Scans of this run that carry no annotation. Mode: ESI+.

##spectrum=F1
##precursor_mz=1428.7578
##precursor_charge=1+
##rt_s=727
M/Z | INTENSITY (%)
120.0816 | 3
136.0760 | 4
155.0821 | 33
183.1498 | 54
211.1447 | 4
217.1340 | 10
230.1141 | 41
240.1715 | 11
245.1295 | 10
252.1350 | 22
312.1555 | 7
337.2244 | 79
365.2194 | 74
383.2295 | 16
399.2026 | 7
411.2251 | 25
462.2707 | 3
512.2877 | 3
574.2894 | 14
577.3020 | 12
594.3264 | 100
609.3413 | 35
772.4058 | 4
818.4148 | 4
838.4472 | 38
1001.5105 | 14
//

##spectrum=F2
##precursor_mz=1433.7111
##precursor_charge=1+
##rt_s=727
M/Z | INTENSITY (%)
183.1500 | 1
245.1300 | 1
527.2988 | 5
583.3253 | 2
603.3312 | 2
727.4211 | 1
771.4212 | 3
812.4006 | 4
827.4318 | 4
966.4741 | 4
1063.5442 | 1
1176.6094 | 9
1222.6223 | 1
1319.6691 | 6
1325.8971 | 1
1344.6981 | 14
1416.6840 | 39
1433.7126 | 100
//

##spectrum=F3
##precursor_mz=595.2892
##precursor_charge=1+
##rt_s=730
M/Z | INTENSITY (%)
70.0660 | 100
72.0818 | 4
86.0972 | 7
147.0769 | 4
156.0809 | 3
199.1235 | 10
207.1134 | 5
227.1185 | 34
229.1555 | 6
235.1085 | 23
244.1297 | 23
245.1135 | 5
255.1135 | 88
296.1764 | 33
324.1714 | 30
352.1663 | 13
//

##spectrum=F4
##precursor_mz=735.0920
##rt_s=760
M/Z | INTENSITY (%)
55.0552 | 3
70.0660 | 100
72.0816 | 30
84.0450 | 5
86.0973 | 27
101.0717 | 5
120.0507 | 3
120.0814 | 11
126.0555 | 4
169.1342 | 4
183.1501 | 4
199.1083 | 5
200.1401 | 13
217.1347 | 4
226.1198 | 3
227.1032 | 11
228.1337 | 4
245.1137 | 12
344.1828 | 6
583.3229 | 3
//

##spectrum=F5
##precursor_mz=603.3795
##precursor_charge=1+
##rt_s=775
M/Z | INTENSITY (%)
56.9657 | 8
70.0660 | 17
86.0971 | 5
98.9760 | 72
116.9865 | 42
134.9971 | 11
185.0855 | 15
203.0963 | 33
209.0849 | 6
221.1065 | 6
227.0961 | 65
229.1548 | 4
245.1067 | 59
263.1172 | 15
269.1065 | 14
287.1172 | 100
305.1279 | 97
313.2055 | 16
331.2158 | 5
373.2273 | 9
391.2385 | 5
415.2380 | 5
433.2490 | 10
//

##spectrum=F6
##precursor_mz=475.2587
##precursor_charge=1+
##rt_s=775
M/Z | INTENSITY (%)
56.9657 | 12
70.0660 | 5
98.9760 | 87
116.9864 | 43
134.9969 | 13
177.0076 | 5
185.0853 | 18
203.0960 | 38
209.0854 | 7
221.1066 | 7
227.0960 | 78
245.1066 | 61
263.1172 | 15
269.1068 | 12
281.1281 | 5
287.1172 | 100
305.1278 | 100
313.2057 | 10
373.2270 | 9
//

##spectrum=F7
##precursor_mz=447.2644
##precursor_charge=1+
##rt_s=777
M/Z | INTENSITY (%)
56.9657 | 15
98.9760 | 76
116.9864 | 39
134.9967 | 12
177.0081 | 4
185.0854 | 20
203.0960 | 44
209.0856 | 6
221.1062 | 11
227.0960 | 66
245.1068 | 58
263.1174 | 13
269.1071 | 10
281.1279 | 6
287.1173 | 94
305.1278 | 100
313.2059 | 13
373.2273 | 8
//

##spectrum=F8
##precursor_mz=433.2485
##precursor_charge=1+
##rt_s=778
M/Z | INTENSITY (%)
56.9656 | 8
70.0660 | 23
83.9157 | 5
98.9759 | 77
111.9359 | 6
116.9866 | 52
134.9968 | 6
158.0145 | 6
164.9347 | 6
177.0083 | 6
185.0853 | 26
203.0957 | 55
227.0962 | 72
231.1268 | 6
245.1068 | 76
263.1172 | 13
287.1174 | 63
305.1281 | 100
313.2060 | 13
327.7005 | 5
380.7204 | 7
//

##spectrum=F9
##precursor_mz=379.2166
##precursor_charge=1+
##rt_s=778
M/Z | INTENSITY (%)
56.9657 | 8
209.0854 | 11
227.0960 | 100
245.1066 | 41
379.2159 | 8
//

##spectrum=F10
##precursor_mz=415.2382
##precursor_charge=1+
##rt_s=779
M/Z | INTENSITY (%)
56.9657 | 7
70.0660 | 10
98.9760 | 33
116.9865 | 19
119.0861 | 100
134.9969 | 6
185.0854 | 7
203.0959 | 22
209.0853 | 5
227.0959 | 38
245.1065 | 27
263.1169 | 6
269.1069 | 5
287.1168 | 22
305.1275 | 17
313.2054 | 4
//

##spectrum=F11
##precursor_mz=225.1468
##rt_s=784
M/Z | INTENSITY (%)
57.0708 | 3
109.1019 | 3
179.0610 | 12
197.1293 | 4
207.0560 | 100
225.1481 | 43
//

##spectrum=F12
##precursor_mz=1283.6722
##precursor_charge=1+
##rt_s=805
M/Z | INTENSITY (%)
96.0135 | 6
115.1265 | 5
155.0820 | 6
178.9269 | 5
183.1501 | 24
217.1340 | 7
252.1342 | 8
337.2245 | 19
338.2090 | 5
365.2193 | 10
410.0755 | 5
434.2068 | 6
537.6606 | 6
609.3401 | 8
685.7629 | 6
752.7487 | 6
969.2328 | 5
1039.5529 | 7
1282.0604 | 7
1283.6750 | 100
//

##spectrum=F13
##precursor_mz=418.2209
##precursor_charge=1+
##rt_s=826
M/Z | INTENSITY (%)
119.0860 | 100
120.0894 | 83
121.0927 | 25
122.0963 | 4
//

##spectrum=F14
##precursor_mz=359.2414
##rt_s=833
M/Z | INTENSITY (%)
70.0661 | 4
122.0332 | 3
141.1332 | 4
299.1626 | 76
317.1727 | 17
359.2412 | 100
//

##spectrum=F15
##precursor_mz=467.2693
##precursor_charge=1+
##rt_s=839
M/Z | INTENSITY (%)
56.9657 | 8
98.9760 | 87
116.9865 | 38
134.9969 | 14
193.0907 | 14
209.1219 | 6
211.1012 | 100
227.1324 | 8
229.1115 | 49
235.1016 | 9
253.1118 | 72
271.1225 | 50
289.1332 | 17
295.1220 | 4
313.1331 | 100
331.1441 | 13
347.2263 | 12
407.2496 | 4
//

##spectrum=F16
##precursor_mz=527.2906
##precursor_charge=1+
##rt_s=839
M/Z | INTENSITY (%)
98.9760 | 49
116.9865 | 25
134.9970 | 7
211.1012 | 47
229.1117 | 23
235.1010 | 6
253.1117 | 42
271.1223 | 21
289.1331 | 6
313.1330 | 100
331.1437 | 15
347.2269 | 7
407.2483 | 4
467.2699 | 4
//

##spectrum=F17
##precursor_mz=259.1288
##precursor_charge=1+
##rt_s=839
M/Z | INTENSITY (%)
62.9827 | 95
104.9928 | 9
107.0497 | 3
132.9877 | 8
203.1075 | 13
259.1289 | 100
//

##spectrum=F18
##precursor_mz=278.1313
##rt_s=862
M/Z | INTENSITY (%)
57.0708 | 10
58.0742 | 4
179.1072 | 4
180.1106 | 8
235.1700 | 13
236.1734 | 100
278.1315 | 38
//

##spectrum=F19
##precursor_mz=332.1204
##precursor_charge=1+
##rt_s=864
M/Z | INTENSITY (%)
54.0132 | 4
58.0661 | 35
81.9419 | 4
89.9116 | 5
91.0549 | 100
94.1103 | 4
98.9760 | 22
111.8497 | 4
116.9862 | 19
182.0975 | 4
213.0774 | 6
213.9978 | 9
217.9933 | 6
219.1212 | 5
232.0088 | 72
240.2693 | 77
244.1103 | 23
249.7177 | 5
255.9920 | 9
300.1675 | 11
311.1725 | 5
316.2820 | 5
317.9913 | 10
//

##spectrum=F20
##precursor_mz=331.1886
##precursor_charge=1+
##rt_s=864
M/Z | INTENSITY (%)
57.0708 | 3
59.0595 | 2
94.9077 | 2
97.8561 | 2
98.9760 | 40
115.8972 | 2
116.9864 | 26
134.9969 | 5
150.1636 | 3
299.1621 | 43
308.9067 | 2
316.9790 | 2
325.0495 | 2
331.1889 | 100
//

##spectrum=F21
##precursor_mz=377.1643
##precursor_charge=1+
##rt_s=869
M/Z | INTENSITY (%)
317.1424 | 11
335.1537 | 100
353.1644 | 20
377.1642 | 4
//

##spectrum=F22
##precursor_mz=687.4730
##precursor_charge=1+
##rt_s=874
M/Z | INTENSITY (%)
56.9657 | 7
98.9760 | 52
116.9865 | 25
134.9970 | 9
213.1168 | 30
231.1272 | 28
237.1162 | 3
255.1275 | 57
273.1382 | 41
291.1491 | 3
297.1378 | 8
315.1487 | 100
333.1594 | 48
369.2687 | 9
429.2886 | 6
471.3018 | 7
//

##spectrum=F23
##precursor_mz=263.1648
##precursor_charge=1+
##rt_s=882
M/Z | INTENSITY (%)
54.9998 | 6
57.0708 | 13
59.0892 | 6
70.0659 | 8
72.0682 | 6
95.0864 | 8
95.9959 | 7
107.0860 | 11
109.1017 | 9
111.9205 | 7
116.0711 | 8
121.1019 | 9
137.0038 | 10
150.8825 | 9
263.1647 | 100
//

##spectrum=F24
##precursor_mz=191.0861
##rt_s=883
M/Z | INTENSITY (%)
98.9760 | 100
116.9865 | 68
134.9969 | 25
135.1173 | 6
163.0506 | 4
177.0076 | 4
191.0861 | 93
//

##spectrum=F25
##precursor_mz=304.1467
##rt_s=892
M/Z | INTENSITY (%)
58.0661 | 8
91.0550 | 26
98.9760 | 3
116.9865 | 1
175.0158 | 3
184.0763 | 1
193.0298 | 3
194.0376 | 1
206.0372 | 4
212.2378 | 16
219.0451 | 4
220.0531 | 1
231.0789 | 3
304.1469 | 100
//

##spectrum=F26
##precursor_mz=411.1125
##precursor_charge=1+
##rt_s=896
M/Z | INTENSITY (%)
56.9658 | 4
91.0550 | 100
98.9760 | 4
131.0385 | 5
165.0226 | 4
197.0127 | 5
235.0648 | 16
253.0755 | 51
271.0863 | 15
279.0551 | 31
297.0653 | 43
411.1124 | 32
//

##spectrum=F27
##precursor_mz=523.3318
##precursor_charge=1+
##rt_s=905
M/Z | INTENSITY (%)
56.9658 | 5
98.9759 | 33
116.9866 | 12
239.1326 | 100
257.1430 | 30
263.1328 | 6
281.1431 | 40
299.1532 | 19
315.9319 | 3
317.1647 | 3
341.1646 | 60
//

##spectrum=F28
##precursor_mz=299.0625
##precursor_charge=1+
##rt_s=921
M/Z | INTENSITY (%)
57.0708 | 5
70.9078 | 5
71.9465 | 5
73.0477 | 6
81.0708 | 6
91.0581 | 9
97.9177 | 5
112.9488 | 5
188.8274 | 5
194.9476 | 7
198.0479 | 6
217.7980 | 6
231.8364 | 5
268.9967 | 9
283.0313 | 9
283.0481 | 11
285.0279 | 62
299.0620 | 100
//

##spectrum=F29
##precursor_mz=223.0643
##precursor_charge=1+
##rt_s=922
M/Z | INTENSITY (%)
55.0149 | 8
73.0478 | 10
98.9761 | 100
116.9864 | 41
129.0951 | 10
131.8464 | 9
134.9968 | 14
135.1173 | 11
140.9594 | 14
177.0075 | 19
182.8232 | 9
195.0182 | 13
205.1963 | 13
223.0642 | 92
//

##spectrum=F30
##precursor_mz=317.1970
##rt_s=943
M/Z | INTENSITY (%)
151.0246 | 10
153.0402 | 14
167.0195 | 15
169.0352 | 22
171.0145 | 7
185.0302 | 26
217.1079 | 6
233.1026 | 4
235.1186 | 55
237.0985 | 2
251.1132 | 11
299.1859 | 14
317.1970 | 100
//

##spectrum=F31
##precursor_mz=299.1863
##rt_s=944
M/Z | INTENSITY (%)
135.0295 | 8
151.0245 | 28
153.0037 | 4
153.0402 | 46
167.0195 | 44
169.0352 | 77
171.0144 | 7
185.0301 | 87
217.1080 | 7
233.1028 | 6
235.1186 | 100
251.1135 | 19
299.1858 | 11
//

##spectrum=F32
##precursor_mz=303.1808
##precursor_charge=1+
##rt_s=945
M/Z | INTENSITY (%)
137.0087 | 7
153.0038 | 37
155.0194 | 19
169.0351 | 5
171.0144 | 100
185.0301 | 8
219.0871 | 10
221.1029 | 21
237.0979 | 71
237.1338 | 6
238.0993 | 3
285.1702 | 8
303.1813 | 97
//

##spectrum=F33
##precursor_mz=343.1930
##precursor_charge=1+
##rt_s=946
M/Z | INTENSITY (%)
81.0706 | 15
84.0722 | 3
98.9761 | 3
101.1266 | 3
121.9337 | 3
141.0093 | 3
181.0160 | 47
195.0324 | 4
197.0110 | 5
211.0268 | 14
240.2318 | 3
247.0991 | 15
314.9980 | 4
343.1933 | 100
//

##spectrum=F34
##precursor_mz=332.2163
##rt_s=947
M/Z | INTENSITY (%)
58.0661 | 35
91.0550 | 100
185.0303 | 4
235.1187 | 5
236.1209 | 8
240.2692 | 59
300.1878 | 4
318.1990 | 27
//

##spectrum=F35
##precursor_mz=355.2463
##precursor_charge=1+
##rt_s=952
M/Z | INTENSITY (%)
73.0475 | 6
76.0267 | 6
91.0581 | 11
103.0762 | 8
104.0795 | 7
179.1929 | 6
215.2399 | 7
232.2204 | 6
235.1112 | 6
275.8697 | 6
285.0103 | 13
355.2462 | 100
//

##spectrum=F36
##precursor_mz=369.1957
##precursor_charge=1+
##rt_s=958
M/Z | INTENSITY (%)
56.9657 | 11
98.9760 | 35
116.9865 | 17
134.9968 | 3
169.1638 | 3
267.1639 | 100
285.1744 | 20
291.1633 | 11
309.1747 | 26
327.1867 | 4
369.1963 | 3
//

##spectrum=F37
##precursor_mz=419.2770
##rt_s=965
M/Z | INTENSITY (%)
57.0708 | 2
71.0863 | 6
85.1020 | 5
89.0606 | 5
121.0654 | 4
135.8374 | 2
149.0240 | 3
150.1858 | 3
179.2210 | 2
269.9201 | 2
308.2638 | 3
316.0981 | 2
397.7551 | 3
419.2776 | 100
//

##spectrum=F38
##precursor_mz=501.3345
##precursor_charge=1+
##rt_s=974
M/Z | INTENSITY (%)
206.0466 | 58
296.2956 | 100
363.3365 | 17
501.3341 | 42
//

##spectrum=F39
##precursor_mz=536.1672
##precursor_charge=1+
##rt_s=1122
M/Z | INTENSITY (%)
73.0477 | 9
91.0581 | 11
149.0454 | 12
167.0559 | 24
223.0637 | 5
225.0427 | 4
239.0954 | 9
281.0516 | 12
299.0624 | 100
344.9777 | 11
359.0285 | 10
415.0375 | 19
503.1094 | 8
//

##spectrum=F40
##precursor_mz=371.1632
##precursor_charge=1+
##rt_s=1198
M/Z | INTENSITY (%)
60.9593 | 3
69.9811 | 3
73.0476 | 4
91.0582 | 12
133.0300 | 3
201.1392 | 26
213.8008 | 3
226.9430 | 4
229.1342 | 15
257.1294 | 15
285.0105 | 18
313.3703 | 3
355.0699 | 5
371.1638 | 100
//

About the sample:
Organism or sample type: Pseudomonas frederiksbergensis
Instrument: Q Exactive
Preparation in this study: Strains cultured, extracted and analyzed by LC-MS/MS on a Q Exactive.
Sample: strain: OS210
Data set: Tiny Earth JGI strains Batch 1
Repository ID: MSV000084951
